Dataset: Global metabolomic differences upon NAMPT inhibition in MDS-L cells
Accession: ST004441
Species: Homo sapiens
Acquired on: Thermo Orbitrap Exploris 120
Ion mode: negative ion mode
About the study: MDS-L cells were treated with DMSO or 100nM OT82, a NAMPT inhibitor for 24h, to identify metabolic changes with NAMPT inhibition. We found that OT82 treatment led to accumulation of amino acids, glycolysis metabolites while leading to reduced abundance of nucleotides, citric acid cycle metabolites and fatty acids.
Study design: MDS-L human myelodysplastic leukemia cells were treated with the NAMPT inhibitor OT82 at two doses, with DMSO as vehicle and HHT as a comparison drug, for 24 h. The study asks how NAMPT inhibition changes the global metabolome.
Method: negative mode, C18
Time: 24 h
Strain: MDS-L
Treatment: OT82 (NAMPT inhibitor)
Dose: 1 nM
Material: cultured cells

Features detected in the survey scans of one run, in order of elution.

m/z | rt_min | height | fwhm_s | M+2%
257.067 | 2.47 | 4.7e4 | 2 | -
758.578 | 2.47 | 4.2e4 | 4 | -
83.050 | 2.47 | 3.7e4 | 6 | -
587.239 | 2.47 | 3.7e4 | 5 | -
122.024 | 2.47 | 3.5e4 | 3 | -
136.893 | 2.47 | 3.3e4 | 12 | -
691.537 | 2.47 | 3.2e4 | 2 | -
171.832 | 2.48 | 4.2e4 | 5 | -
663.506 | 2.48 | 3.6e4 | 4 | -
158.871 | 2.48 | 1.2e5 | 31 | -
527.199 | 2.48 | 7.1e4 | 2 | -
433.335 | 2.48 | 6.8e4 | 5 | -
701.540 | 2.48 | 5.7e4 | 12 | -
271.082 | 2.48 | 4.8e4 | 11 | -
483.041 | 2.48 | 4.2e4 | 2 | -
269.212 | 2.49 | 1.8e5 | 2 | -
156.997 | 2.49 | 7.6e4 | 1 | -
321.211 | 2.49 | 6.7e4 | 10 | -
747.518 | 2.49 | 6.4e4 | 16 | -
536.406 | 2.49 | 5.8e4 | 4 | -
395.293 | 2.49 | 4.8e4 | 3 | -
128.942 | 2.49 | 4.2e4 | 4 | -
213.113 | 2.49 | 4.1e4 | 2 | -
183.066 | 2.49 | 4.1e4 | 4 | -
671.297 | 2.49 | 4.0e4 | 2 | -
503.209 | 2.49 | 3.4e4 | 7 | -
181.014 | 2.49 | 3.0e4 | 2 | -
261.134 | 2.49 | 2.9e4 | 2 | -
299.202 | 2.49 | 3.6e5 | 1 | -
629.497 | 2.49 | 1.6e5 | 1 | -
712.485 | 2.49 | 5.1e4 | 6 | -
135.042 | 2.49 | 4.3e4 | 4 | -
315.145 | 2.49 | 4.1e4 | 6 | -
392.292 | 2.49 | 4.1e4 | 3 | -
182.989 | 2.49 | 3.7e4 | 2 | -
426.188 | 2.50 | 1.3e5 | 6 | -
369.301 | 2.50 | 1.1e5 | 2 | -
445.248 | 2.50 | 4.5e4 | 6 | -
68.002 | 2.50 | 4.3e4 | 4 | -
165.056 | 2.50 | 4.0e4 | 2 | -
